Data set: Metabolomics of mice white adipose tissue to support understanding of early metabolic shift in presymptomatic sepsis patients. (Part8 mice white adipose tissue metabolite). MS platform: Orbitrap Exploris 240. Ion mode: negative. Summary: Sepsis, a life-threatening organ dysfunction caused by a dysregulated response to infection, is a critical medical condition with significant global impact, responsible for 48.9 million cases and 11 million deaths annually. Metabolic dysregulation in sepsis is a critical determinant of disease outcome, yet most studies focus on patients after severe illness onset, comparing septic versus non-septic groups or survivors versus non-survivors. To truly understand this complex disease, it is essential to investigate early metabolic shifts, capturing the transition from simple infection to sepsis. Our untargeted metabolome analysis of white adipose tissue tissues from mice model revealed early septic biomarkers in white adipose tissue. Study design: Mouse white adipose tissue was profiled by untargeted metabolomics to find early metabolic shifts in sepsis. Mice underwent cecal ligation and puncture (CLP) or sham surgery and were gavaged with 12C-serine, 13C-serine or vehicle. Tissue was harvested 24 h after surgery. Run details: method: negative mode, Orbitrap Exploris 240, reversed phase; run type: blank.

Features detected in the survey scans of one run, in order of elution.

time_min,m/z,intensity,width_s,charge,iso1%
12.37,223.951,3.9e4,24,-,-
12.37,582.881,3.7e4,22,-,-
12.37,333.864,3.3e4,18,-,-
12.37,119.033,3.3e4,5,-,-
12.37,321.872,3.0e4,19,-,-
12.37,790.695,3.0e4,22,-,-
12.37,348.839,2.8e4,7,-,-
12.38,690.749,3.4e4,12,-,-
12.40,539.826,4.0e4,9,-,-
12.40,193.997,3.9e4,12,-,-
12.40,344.864,3.6e4,3,-,-
12.40,100.953,3.3e4,13,-,-
12.41,123.911,3.6e4,10,-,-
12.42,101.981,3.4e4,34,-,-
12.42,261.889,2.9e4,7,-,-
12.42,251.915,2.8e4,5,-,-
12.42,186.853,2.6e4,5,-,-
12.42,246.908,2.5e4,7,-,-
12.43,464.164,3.1e4,22,-,-
12.43,236.920,2.7e4,13,-,-
12.44,318.891,3.2e4,7,-,-
12.44,259.872,3.2e4,7,-,-
12.44,142.929,2.6e4,7,-,-
12.44,525.771,2.6e4,15,-,-
12.44,451.809,2.4e4,3,-,-
12.45,308.863,4.3e4,16,-,-
12.45,100.905,3.6e4,9,-,-
12.45,147.935,3.6e4,21,-,-
12.45,517.779,3.4e4,7,-,-
12.45,178.904,3.3e4,15,-,-
12.45,602.765,2.8e4,7,-,-
12.45,349.858,2.6e4,6,-,-
12.45,327.906,2.6e4,7,-,-
12.45,464.880,2.4e4,5,-,-
12.46,175.961,4.5e4,5,-,-
12.46,266.897,4.2e4,9,-,-
12.46,330.899,3.8e4,13,-,-
12.46,157.863,3.5e4,11,-,-
12.46,522.777,3.3e4,18,-,-
12.46,384.874,3.2e4,5,-,-
12.46,347.841,3.0e4,6,-,-
12.46,480.793,3.0e4,8,-,-
12.46,335.881,2.3e4,6,-,-
12.47,102.934,7.1e4,5,-,-
12.47,176.949,3.7e4,49,-,-
12.47,641.777,3.1e4,4,-,-
12.47,214.926,3.1e4,22,-,-
12.47,594.838,2.7e4,8,-,-
12.48,557.871,3.9e4,29,-,-
12.48,450.842,3.5e4,6,-,-
12.48,89.941,3.3e4,9,-,-
12.48,483.792,2.6e4,16,-,-
12.49,209.919,4.3e4,20,-,-
12.49,654.721,3.1e4,7,-,-
12.49,538.826,3.0e4,12,-,-
12.49,556.720,2.8e4,7,-,-
12.49,493.819,2.7e4,3,-,-
12.49,320.833,2.6e4,6,-,-
12.51,214.880,4.3e4,24,-,-
12.51,550.799,3.9e4,58,-,-
12.51,748.723,3.8e4,14,-,-
12.51,141.936,3.8e4,14,-,-
12.51,236.879,3.3e4,7,-,-
12.51,173.876,3.2e4,13,-,-
12.51,418.846,2.6e4,9,-,-
12.51,159.008,2.6e4,7,-,-
12.52,175.962,5.0e4,30,-,-
12.52,365.884,3.6e4,28,-,-
12.52,557.812,3.5e4,8,-,-
12.52,667.704,3.0e4,7,-,-
12.52,130.984,2.8e4,7,-,-
12.52,477.779,2.7e4,7,-,-
12.52,141.868,2.5e4,5,-,-
12.52,530.792,2.5e4,9,-,-
12.53,261.889,3.1e4,10,-,-
12.53,437.814,3.0e4,9,-,-
12.53,474.781,2.7e4,7,-,-
12.54,102.934,7.0e4,7,-,-
12.54,260.902,3.8e4,20,-,-
12.54,468.816,3.6e4,57,-,-
12.54,535.807,3.4e4,23,-,-
12.54,536.211,2.9e4,7,-,-
12.55,319.890,3.2e4,8,-,-
12.55,131.944,2.9e4,14,-,-
12.56,162.934,3.4e4,32,-,-
12.56,321.889,3.3e4,9,-,-
12.56,262.858,3.2e4,13,-,-
12.56,102.957,3.1e4,6,-,-
12.56,292.883,2.6e4,4,-,-
12.56,312.837,2.4e4,9,-,-
12.57,223.901,1.0e5,11,-,-
12.57,349.867,5.5e4,9,-,-
12.57,276.896,4.3e4,18,-,-
12.57,251.914,3.8e4,18,-,-
12.57,181.908,2.9e4,14,-,-
12.57,405.849,2.9e4,9,-,-
12.57,178.949,2.5e4,7,-,-
12.58,519.778,3.6e4,9,-,-
12.58,161.884,3.2e4,9,-,-
12.58,202.929,3.2e4,12,-,-
12.58,136.872,3.0e4,17,-,-
12.58,290.890,2.6e4,8,-,-
12.58,722.793,2.5e4,10,-,-
12.58,388.889,2.4e4,3,-,-
12.58,257.906,2.4e4,4,-,-
12.59,451.808,3.2e4,5,-,-
12.59,187.873,3.0e4,23,-,-
12.59,384.874,2.6e4,5,-,-
12.60,402.851,3.0e4,14,-,-
12.61,710.723,2.6e4,5,-,-
12.63,553.876,3.8e4,21,-,-
12.63,271.874,3.8e4,28,-,-
12.63,119.033,3.5e4,17,-,-
12.63,258.890,3.0e4,5,-,-
12.63,608.735,2.9e4,5,-,-
12.63,324.908,2.8e4,5,-,-
12.63,218.868,2.4e4,5,-,-
12.64,611.717,3.4e4,37,-,-
12.64,124.891,3.4e4,47,-,-
12.64,320.833,3.0e4,11,-,-
12.64,186.114,2.7e4,5,-,-
12.65,100.953,3.5e4,37,-,-
12.65,363.882,3.5e4,5,-,-
12.65,333.864,3.2e4,4,-,-
12.65,218.952,3.1e4,7,-,-
12.65,165.894,3.0e4,16,-,-
12.65,335.881,2.8e4,5,-,-
12.66,212.921,5.6e4,7,-,-
12.66,793.691,4.4e4,109,-,-
12.66,228.897,3.4e4,7,-,-
12.66,293.179,2.4e4,5,-,-
12.67,219.951,1.1e5,27,-,-
12.67,384.874,3.5e4,4,-,-
12.67,262.858,3.2e4,40,-,-
12.67,450.843,2.7e4,7,-,-
12.68,179.903,2.9e4,6,-,-
12.68,414.851,2.8e4,15,-,-
12.69,265.148,4.5e4,59,-,-
12.69,146.884,3.7e4,52,-,-
12.69,388.889,2.5e4,7,-,-
12.70,102.934,7.5e4,7,-,-
12.70,355.849,4.1e4,16,-,-
12.70,330.899,2.8e4,9,-,-
12.70,230.905,2.6e4,6,-,-
12.71,270.971,4.4e4,34,-,-
12.71,669.749,4.0e4,61,-,-
12.71,612.749,3.3e4,6,-,-
12.71,285.853,3.3e4,7,-,-
12.71,204.897,3.1e4,4,-,-
12.71,159.008,3.0e4,5,-,-
12.71,209.929,2.7e4,9,-,-
12.71,299.824,2.7e4,7,-,-
12.72,394.817,3.9e4,28,-,-
12.72,186.934,3.7e4,14,-,-
12.72,324.908,3.3e4,5,-,-
12.72,130.984,3.2e4,20,-,-
12.72,214.926,3.0e4,15,-,-
12.73,507.876,3.0e4,16,-,-
12.75,297.925,3.4e4,16,-,-
12.75,290.890,3.3e4,13,-,-
12.75,208.977,3.1e4,22,-,-
12.75,437.814,2.5e4,11,-,-
12.76,672.780,4.9e4,66,-,-
12.76,617.768,3.4e4,9,-,-
12.76,385.163,3.4e4,8,-,-
12.76,538.802,3.3e4,18,-,-
12.76,191.946,2.8e4,11,-,-
12.76,337.876,2.7e4,5,-,-
12.76,417.891,2.7e4,7,-,-
12.77,159.887,4.4e4,152,-,-
12.77,417.849,3.2e4,24,-,-
12.77,178.904,2.8e4,12,-,-
12.78,241.914,6.3e4,16,-,-
12.78,86.947,3.9e4,6,-,-
12.78,174.952,3.9e4,16,-,-
12.78,201.867,3.6e4,6,-,-
12.78,202.929,3.3e4,5,-,-
12.78,350.858,3.0e4,9,-,-
12.78,167.924,2.7e4,7,-,-
12.79,123.911,4.0e4,14,-,-
12.79,271.874,3.3e4,10,-,-
12.79,790.696,3.3e4,14,-,-
12.79,367.877,2.6e4,18,-,-
12.80,402.867,4.9e4,190,-,-
12.80,526.774,3.9e4,5,-,-
12.80,324.846,3.7e4,26,-,-
12.80,193.997,3.6e4,15,-,-
12.80,402.851,2.7e4,7,-,-
12.80,344.864,2.6e4,10,-,-
12.81,132.923,4.1e4,52,-,-
12.81,309.857,4.1e4,47,-,-
12.81,860.678,4.0e4,15,-,-
12.81,463.891,3.9e4,5,-,-
12.81,327.906,3.6e4,26,-,-
12.81,266.897,3.6e4,16,-,-
12.81,756.740,3.5e4,5,-,-
12.81,260.902,3.3e4,15,-,-
12.81,119.033,3.3e4,5,-,-
12.81,538.826,3.3e4,15,-,-
12.81,398.887,3.1e4,7,-,-
